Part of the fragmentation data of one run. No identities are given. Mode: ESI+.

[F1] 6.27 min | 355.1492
355.152(100), 313.184(15), 331.193(10), 314.189(4), 313.291(4), 331.296(4), 340.256(4), 195.106(3), 296.799(3), 160.044(3), 97.930(3), 240.089(3), 105.078(3), 245.793(3), 270.103(3), 321.286(3), 140.014(3), 337.274(3), 310.038(3), 142.944(3), 335.266(3), 155.115(3)

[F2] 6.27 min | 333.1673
253.214(100), 331.188(27), 313.192(26), 222.060(26), 252.826(23), 254.220(22), 331.160(21), 331.231(21), 119.083(20), 81.103(19), 146.067(17), 259.122(17), 315.190(15), 304.324(14), 259.817(14), 252.716(11)

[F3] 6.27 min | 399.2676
357.145(100), 231.177(47), 323.026(46), 376.197(44), 365.229(36), 225.278(36), 98.098(34), 300.027(33), 397.315(33), 358.159(32), 337.142(31), 397.204(30), 264.273(29), 288.901(27), 225.126(26), 364.302(22), 303.041(18), 356.158(18), 365.283(18), 320.732(5)

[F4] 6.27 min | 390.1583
349.136(100), 385.147(82), 225.147(80), 367.143(61), 368.153(48), 169.009(43), 243.156(41), 350.142(41), 387.162(39), 351.134(38), 259.163(37), 381.679(37), 247.143(36), 269.181(36), 388.370(36), 223.138(35), 243.192(35), 223.099(34), 135.056(33), 319.846(33), 352.329(33), 241.145(32)

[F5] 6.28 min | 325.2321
325.230(100), 307.254(33), 271.089(32), 262.265(30), 289.252(30), 271.230(28), 129.073(25), 141.068(25), 251.127(24), 310.305(23), 142.937(22), 285.276(20), 195.092(18), 231.222(16), 150.116(16), 273.147(7)

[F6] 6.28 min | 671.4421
355.159(100), 671.449(94), 375.167(43), 430.261(40), 337.091(39), 356.150(39), 147.115(38), 423.267(38), 175.107(34), 464.291(34), 277.135(32), 383.197(32), 223.102(32), 302.169(32), 173.129(30), 457.310(30), 211.158(29), 494.278(29), 651.416(29), 669.373(29), 378.315(28), 182.108(26)

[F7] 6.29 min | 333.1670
253.213(100), 289.855(29), 252.845(22), 266.916(20), 254.217(20), 255.237(20), 255.755(19), 170.131(18), 272.134(18), 146.977(16), 314.183(16), 222.208(15), 333.170(13), 331.142(12), 331.247(10), 291.351(10), 292.140(5)

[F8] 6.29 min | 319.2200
319.219(100), 301.214(49), 302.230(49), 217.202(47), 303.224(40), 92.897(36), 261.153(36), 290.214(35), 137.928(33), 303.193(32), 274.187(29), 317.196(26), 151.112(24), 279.040(23), 307.279(23), 302.279(21), 262.187(13)

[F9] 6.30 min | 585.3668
116.113(100), 399.249(96), 296.164(92), 267.977(90), 193.131(84), 569.339(78), 471.307(76), 583.290(76), 583.364(76), 323.193(74), 357.149(74), 227.115(70), 369.264(70), 549.353(68), 213.118(66), 552.305(62), 347.166(60), 467.310(60), 518.334(60), 247.982(58), 425.222(58), 275.203(56)

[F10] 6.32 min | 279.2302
279.229(100), 109.103(77), 196.920(68), 147.118(61), 209.159(55), 223.179(55), 125.142(51), 146.107(49), 277.188(46), 192.151(45), 223.159(43), 160.122(42), 261.217(42), 122.073(41), 263.119(40), 115.077(39), 143.080(39), 95.089(38), 121.105(38), 137.136(37), 119.089(35), 195.132(35)

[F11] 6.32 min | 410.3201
410.321(100), 132.100(13), 357.180(10), 257.053(10), 353.181(10), 380.466(9), 384.179(9), 183.084(8), 355.166(8), 367.820(8), 114.099(8), 295.223(8), 336.148(8), 301.155(7), 185.085(7), 363.299(7), 394.266(7), 369.146(6), 371.168(6), 396.823(6), 116.973(6), 298.261(6)

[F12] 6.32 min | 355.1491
355.154(100), 353.275(23), 256.039(14), 331.197(12), 84.051(12), 331.301(12), 338.272(12), 353.196(12), 301.881(11), 353.353(11), 319.295(11), 333.170(11), 298.271(10), 313.183(10), 320.901(10), 91.059(9), 332.197(8), 346.240(8), 198.249(8), 275.117(6), 142.939(6), 313.256(6)

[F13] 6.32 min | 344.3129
344.314(100), 283.265(53), 163.075(52), 313.958(27), 253.266(25), 105.032(24), 331.077(22), 163.100(21), 236.071(20), 328.154(20), 342.331(19), 309.211(19), 309.264(19), 106.086(18), 217.099(18), 152.115(18), 297.296(18), 342.366(17), 153.858(16), 106.047(15), 165.081(15), 296.740(15)

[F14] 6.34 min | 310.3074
229.187(100), 268.774(97), 297.784(97), 248.221(91), 280.297(90), 293.247(81), 281.036(76), 293.284(76), 107.083(74), 141.092(74), 184.212(71), 244.890(71), 289.243(71), 292.294(71), 293.220(69), 263.120(64), 205.154(62), 273.042(59), 211.981(57), 190.917(55), 163.795(53), 239.239(53)

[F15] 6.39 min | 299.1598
299.164(100), 125.106(48), 177.152(38), 162.973(35), 273.137(33), 213.080(29), 228.150(13), 131.084(5)

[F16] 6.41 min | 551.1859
149.061(100), 341.106(46), 150.061(32), 549.360(31), 247.106(30), 97.125(29), 541.338(25), 194.090(24), 369.143(22), 339.211(22), 413.239(22), 465.253(22), 213.107(21), 105.035(21), 467.346(21), 549.274(21), 193.788(20), 521.645(20), 530.396(19), 126.131(18), 548.349(18), 193.089(18)

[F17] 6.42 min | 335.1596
333.147(100), 326.161(41), 332.337(41), 269.940(40), 292.294(36), 333.334(34), 240.132(34), 245.227(31), 316.248(31), 242.991(30), 333.211(30), 119.084(30), 315.191(28), 335.155(23), 122.007(22), 105.031(21), 291.152(19), 332.826(15), 247.125(11), 317.063(5)

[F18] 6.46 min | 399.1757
399.180(100), 283.264(27), 142.939(7), 208.848(5), 359.202(4), 324.150(4), 163.968(4), 209.041(4), 220.846(4), 319.245(4), 246.127(3), 186.936(3), 336.240(3), 239.971(3), 357.838(3), 127.014(3), 195.097(3), 375.209(3), 357.669(3), 320.223(3), 249.303(3), 396.427(3)

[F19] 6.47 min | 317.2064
317.204(100), 106.041(23), 202.007(19), 222.983(17), 232.104(16), 277.079(15), 284.334(15), 175.144(12), 315.211(12), 149.058(11), 298.264(11), 315.179(11), 299.159(9), 315.271(6), 315.317(6)

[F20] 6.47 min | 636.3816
365.133(100), 366.138(83), 552.338(25), 622.359(24), 197.140(24), 303.190(24), 350.262(24), 498.259(22), 633.372(22), 125.028(20), 185.134(20), 389.279(20), 633.436(19), 295.234(18), 399.166(18), 296.182(17), 314.960(17), 364.833(17), 135.079(17), 337.211(16), 339.180(16), 147.122(16)

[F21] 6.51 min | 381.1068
381.109(100), 336.770(20), 321.887(19), 321.280(18), 247.094(16), 271.214(15), 379.190(15), 151.182(14), 226.005(12), 365.154(11), 328.390(8), 91.018(2)

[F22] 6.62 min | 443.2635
363.310(100), 364.313(28), 195.125(16), 133.088(11), 257.248(9), 177.110(9), 441.292(7), 319.302(6), 324.903(6), 113.132(6), 103.045(5), 274.989(5), 123.095(5), 183.133(5), 257.072(5), 288.918(5), 142.940(5), 258.254(4), 169.185(4), 233.927(4), 277.865(4), 110.058(4)

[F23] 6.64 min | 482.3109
283.263(100), 482.312(100), 110.106(22), 225.157(21), 243.183(21), 322.039(21), 479.261(21), 261.173(19), 244.086(19), 403.820(19), 284.261(18), 467.323(18), 123.119(17), 107.085(17), 149.829(17), 401.269(17), 158.113(17), 223.968(17), 476.498(17), 402.366(16), 270.188(16), 223.142(15)

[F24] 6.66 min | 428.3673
428.373(100), 309.276(31), 99.052(15), 344.424(11), 286.760(10), 425.916(10), 153.128(9), 371.164(9), 275.194(8), 311.315(8), 199.140(8), 266.995(8), 151.115(8), 227.092(8), 395.282(7), 310.284(7), 321.108(7), 301.736(7), 411.371(7), 383.057(7), 221.088(7), 287.174(7)

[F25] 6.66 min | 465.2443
385.292(100), 386.299(28), 419.178(13), 147.117(13), 220.057(12), 330.886(11), 395.129(11), 240.978(10), 161.098(10), 385.992(10), 445.398(10), 150.109(9), 316.743(9), 401.168(9), 301.169(9), 385.229(8), 268.966(8), 433.280(8), 437.170(8), 442.204(8), 407.179(8), 283.265(7)

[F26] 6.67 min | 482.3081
482.306(100), 387.252(66), 448.681(66), 261.176(59), 218.083(58), 351.153(58), 193.893(55), 349.198(55), 283.261(54), 284.278(54), 335.295(54), 371.160(54), 223.139(53), 95.099(49), 204.912(47), 315.169(47), 369.162(47), 463.326(47), 407.279(46), 444.529(46), 313.278(43), 373.169(43)

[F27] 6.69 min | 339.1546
339.157(100), 337.104(64), 296.737(13), 142.938(11), 324.328(11), 137.951(11), 292.971(11), 301.138(11), 203.056(10), 253.248(10), 160.949(10), 303.259(10), 191.244(9), 151.096(9), 275.144(9), 336.379(9), 169.968(8), 139.870(7), 337.227(7), 177.128(7), 257.107(6), 323.158(5)

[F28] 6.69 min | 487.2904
407.336(100), 408.339(34), 239.151(16), 301.271(14), 485.271(11), 473.315(11), 149.065(10), 214.226(10), 222.975(10), 375.232(10), 407.061(10), 133.085(10), 153.101(10), 213.226(10), 293.005(10), 242.215(10), 319.293(10), 471.342(9), 177.133(9), 113.132(9), 171.101(9), 169.203(8)

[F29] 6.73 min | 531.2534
531.257(100), 452.367(7), 142.941(7), 451.355(7), 529.334(6), 283.170(6), 363.257(5), 513.347(5), 265.103(5), 369.235(5), 529.287(5), 383.281(5), 300.228(4), 528.419(4), 371.242(4), 428.274(4), 206.171(4), 427.313(4), 428.192(4), 169.201(4), 301.270(4), 428.315(4)

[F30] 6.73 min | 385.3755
385.379(100), 324.326(80), 325.326(31), 383.202(18), 301.132(14), 263.954(14), 210.922(13), 178.134(13), 301.847(13), 367.276(13), 290.192(12), 297.278(12), 382.271(12), 323.861(12), 369.300(11), 383.256(11), 383.229(10), 196.767(10), 221.871(10), 227.062(10), 309.244(10), 322.111(9)

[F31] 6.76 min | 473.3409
473.346(100), 433.148(17), 456.809(17), 419.326(16), 454.727(16), 201.163(16), 409.193(15), 367.150(15), 279.117(15), 337.110(15), 266.154(14), 471.324(14), 327.279(13), 335.810(13), 428.278(13), 283.199(13), 471.353(13), 149.065(13), 331.220(13), 442.941(13), 285.185(12), 301.212(12)

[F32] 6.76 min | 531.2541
531.260(100), 451.362(65), 452.374(23), 283.177(18), 258.268(17), 177.057(13), 407.330(12), 177.108(12), 239.076(10), 427.303(10), 515.973(10), 282.978(10), 284.178(10), 529.310(10), 221.139(9), 468.319(9), 265.177(9), 528.323(9), 371.154(9), 452.438(9), 221.892(8), 371.230(8)

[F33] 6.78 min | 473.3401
473.345(100), 467.319(16), 346.677(13), 121.068(12), 349.124(11), 335.208(11), 471.394(11), 390.136(11), 441.258(11), 278.329(10), 471.161(10), 425.340(10), 458.123(9), 341.207(9), 434.134(8), 241.191(7), 336.919(7), 455.324(7), 471.327(7), 226.163(7), 420.267(7), 470.297(5)

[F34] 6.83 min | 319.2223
319.225(100), 307.737(14), 250.764(13), 186.026(12), 87.092(11), 135.052(11), 107.000(10), 169.198(10), 266.167(9), 287.269(9), 310.943(8), 316.754(7), 273.226(5)

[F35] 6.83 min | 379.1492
379.152(100), 107.970(11), 121.039(9), 329.179(9), 270.987(8), 321.190(8), 355.374(8), 249.232(8), 339.174(8), 359.434(8), 277.205(7), 217.021(7), 319.111(7), 345.271(7), 377.345(7), 368.195(7), 377.219(7), 211.133(6), 377.271(6), 376.263(6), 276.841(5), 371.460(3)

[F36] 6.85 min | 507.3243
507.329(100), 436.979(6), 480.272(6), 504.423(6), 188.100(6), 245.899(6), 277.016(6), 498.842(5), 102.064(5), 309.275(5), 171.061(5), 347.215(5), 155.071(5), 505.808(5), 421.223(5), 475.246(5), 293.301(5), 469.507(5), 470.370(5), 475.304(5), 487.360(5), 417.659(4)

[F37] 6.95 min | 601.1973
601.204(100), 249.141(9), 563.859(9), 133.094(8), 515.770(8), 141.064(8), 253.188(8), 382.859(8), 491.142(8), 543.910(8), 285.215(7), 389.280(7), 535.348(7), 365.144(7), 596.197(7), 376.885(7), 539.861(7), 598.435(7), 233.079(6), 312.975(6), 341.266(6), 599.370(6)

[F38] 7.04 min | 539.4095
133.085(100), 177.113(72), 537.341(44), 523.381(40), 147.110(39), 371.224(39), 221.143(36), 257.234(34), 398.352(33), 179.118(31), 201.157(31), 500.218(30), 169.121(29), 243.158(28), 131.069(28), 357.222(28), 494.554(28), 239.146(27), 266.180(27), 113.139(26), 165.204(26), 240.960(26)

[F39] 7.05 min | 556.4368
556.444(100), 371.226(70), 539.409(54), 540.433(40), 301.270(39), 221.145(32), 255.177(31), 140.986(30), 185.142(29), 271.217(29), 245.766(28), 365.196(28), 117.089(27), 178.123(26), 137.058(26), 553.650(26), 526.333(24), 107.083(23), 186.094(23), 271.266(22), 350.245(22), 133.086(22)

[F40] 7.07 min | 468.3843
451.362(100), 452.360(42), 113.135(29), 177.109(27), 354.167(24), 371.073(24), 301.271(24), 169.201(22), 216.133(22), 133.084(22), 225.159(22), 239.147(21), 361.266(21), 386.235(20), 385.167(19), 301.167(19), 439.221(19), 453.310(19), 465.304(18), 255.215(18), 362.269(18), 411.295(18)

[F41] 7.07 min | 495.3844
493.311(100), 177.111(94), 327.207(91), 283.174(75), 385.187(69), 217.810(63), 253.181(52), 492.383(51), 293.196(48), 314.160(47), 435.338(47), 178.120(46), 276.159(46), 429.321(46), 221.136(45), 383.174(45), 288.921(41), 407.344(41), 452.213(39), 239.165(38), 345.290(38), 355.250(37)

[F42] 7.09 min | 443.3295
443.333(100), 223.046(6), 380.351(6), 387.104(6), 167.110(6), 429.020(6), 264.038(6), 409.255(6), 129.058(6), 311.333(5), 429.156(5), 287.135(5), 396.285(5), 281.236(5), 209.070(5), 440.407(5), 356.207(5), 253.147(4), 401.222(4), 415.268(4), 423.509(4), 290.958(4)

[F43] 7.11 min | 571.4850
297.238(100), 298.241(49), 487.348(34), 327.301(32), 169.198(31), 409.255(30), 143.955(29), 305.225(29), 250.261(28), 371.222(27), 429.296(25), 260.094(25), 299.232(25), 420.276(24), 531.357(24), 569.825(24), 139.111(23), 326.207(23), 555.882(23), 201.160(22), 427.278(22), 323.212(21)

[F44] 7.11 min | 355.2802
355.284(100), 353.174(12), 331.306(8), 244.846(7), 340.355(7), 219.750(6), 129.080(6), 95.014(5), 338.353(5), 280.166(5), 243.084(5), 353.261(5), 295.291(5), 149.004(5), 180.075(5), 261.055(5), 278.111(5), 332.321(5), 353.287(5), 352.763(4), 296.299(4), 260.720(4)

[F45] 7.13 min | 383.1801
383.181(100), 284.258(12), 105.072(11), 342.212(11), 237.092(10), 341.204(9), 125.062(9), 330.094(9), 131.867(9), 161.167(9), 353.437(8), 254.209(8), 142.940(8), 262.207(8), 327.204(8), 261.933(8), 283.118(7), 365.325(7), 366.372(7), 200.142(7), 381.372(7), 322.279(7)

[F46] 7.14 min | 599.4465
325.203(100), 326.200(76), 297.233(50), 389.231(44), 323.818(39), 227.236(38), 578.424(35), 298.248(34), 301.167(34), 244.918(34), 185.145(33), 328.195(33), 401.258(33), 331.248(30), 553.337(30), 596.052(29), 358.374(28), 597.344(28), 596.426(28), 463.306(27), 597.851(27), 109.065(26)

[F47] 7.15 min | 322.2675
322.270(100), 269.143(27), 310.018(13), 236.828(13), 179.206(13), 236.984(13), 314.696(12), 121.066(11), 146.086(11), 231.159(11), 224.974(10), 139.031(10), 141.128(10), 80.106(9), 203.076(9), 253.223(9), 265.252(9), 257.047(9), 145.087(9), 159.122(9), 189.167(9), 305.941(9)

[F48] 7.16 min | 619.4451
619.438(100), 322.273(37), 617.374(17), 174.132(16), 412.333(15), 597.690(15), 467.191(14), 272.149(13), 430.732(13), 444.320(12), 488.324(12), 163.062(12), 389.810(12), 323.284(12), 325.195(12), 383.209(11), 617.050(11), 97.064(11), 312.229(11), 320.267(11), 389.272(11), 585.284(11)

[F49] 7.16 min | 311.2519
311.256(100), 105.070(18), 137.143(15), 95.088(14), 108.092(13), 309.125(13), 287.155(13), 293.207(13), 218.178(11), 309.237(9), 275.273(9), 149.077(8), 296.018(5)

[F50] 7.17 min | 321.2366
321.238(100), 225.129(23), 225.951(22), 305.245(20), 278.967(20), 306.021(19), 231.983(18), 279.233(18), 319.221(18), 283.276(17), 227.896(17), 303.166(16), 243.009(14), 277.099(14), 316.265(13), 122.912(12), 111.038(11), 217.919(11), 193.118(9), 133.095(8), 166.211(7), 310.726(4)

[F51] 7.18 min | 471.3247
471.327(100), 469.313(23), 212.099(16), 177.128(15), 279.200(14), 303.322(14), 451.358(13), 365.169(13), 468.284(13), 223.201(12), 415.324(12), 249.194(11), 338.163(11), 469.232(11), 425.161(11), 311.298(10), 279.733(9), 367.218(9), 423.316(9), 428.002(9), 433.342(9), 455.554(8)

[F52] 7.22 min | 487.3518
487.359(100), 229.154(13), 169.053(12), 297.365(10), 355.329(10), 484.483(10), 422.081(10), 425.342(9), 159.116(8), 400.214(8), 485.355(8), 217.044(8), 484.404(8), 426.229(8), 122.866(8), 473.346(8), 386.908(7), 471.378(7), 439.363(7), 449.289(7), 453.259(6), 470.315(6)

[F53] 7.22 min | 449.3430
431.339(100), 413.320(47), 432.332(41), 100.005(29), 437.313(27), 446.782(27), 165.069(26), 383.182(25), 446.223(24), 314.237(23), 431.410(23), 412.171(23), 407.208(22), 447.224(22), 262.949(21), 447.383(21), 99.044(21), 267.177(21), 433.102(21), 447.279(21), 447.338(20), 129.056(19)

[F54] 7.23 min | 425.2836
425.285(100), 385.167(18), 166.093(10), 263.146(9), 392.235(9), 410.250(9), 180.046(9), 147.065(8), 229.194(8), 411.327(8), 220.229(8), 386.185(8), 342.794(7), 422.396(7), 409.299(7), 369.228(6), 423.235(6), 423.324(6), 218.925(6), 410.403(6), 365.204(6), 288.915(6)

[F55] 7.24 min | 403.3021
385.293(100), 129.057(68), 401.320(58), 185.075(56), 386.299(36), 287.209(34), 337.099(33), 281.186(31), 363.187(30), 385.168(30), 283.263(29), 401.383(29), 97.105(27), 165.161(27), 242.907(27), 400.309(27), 217.041(25), 401.259(25), 266.056(24), 334.200(24), 385.445(24), 286.319(24)

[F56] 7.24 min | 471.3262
471.327(100), 469.315(11), 261.032(10), 128.904(10), 343.218(10), 469.353(10), 311.263(9), 468.453(9), 453.340(9), 468.832(9), 254.161(8), 451.329(8), 385.184(7), 363.210(6)

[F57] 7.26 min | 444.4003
444.403(100), 311.295(34), 312.298(19), 321.251(10), 415.155(10), 377.322(9), 280.146(9), 299.267(9), 177.115(9), 422.274(9), 213.165(9), 340.675(9), 312.170(8), 409.279(8), 359.200(8), 245.114(8), 142.900(8), 339.247(8), 325.313(7), 310.919(7), 277.143(7), 394.248(7)

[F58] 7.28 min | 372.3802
372.384(100), 354.373(54), 355.379(18), 336.366(15), 197.225(11), 228.904(11), 105.070(10), 211.098(10), 346.671(10), 245.080(10), 370.300(9), 75.888(9), 328.891(8), 121.070(8), 330.192(8), 353.373(8), 98.975(8), 211.205(8), 329.176(8), 370.337(8), 355.254(7), 324.366(7)

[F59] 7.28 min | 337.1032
337.104(100), 123.830(16), 335.081(16), 219.809(14), 126.930(14), 321.276(13), 327.380(13), 135.006(12), 213.889(11), 322.347(11), 335.183(10), 308.897(9), 299.187(8), 321.237(4)

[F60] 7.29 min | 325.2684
307.254(100), 285.286(90), 78.016(70), 323.159(68), 323.245(48), 187.225(45), 283.883(45), 196.198(43), 309.279(38), 274.996(36), 308.256(22), 308.999(18)

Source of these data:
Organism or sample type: Homo sapiens
Instrument: maXis
Method: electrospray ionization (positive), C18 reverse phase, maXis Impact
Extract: ethanol-water (1:1)
Material: skin swab
Clinical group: healthy
Dataset: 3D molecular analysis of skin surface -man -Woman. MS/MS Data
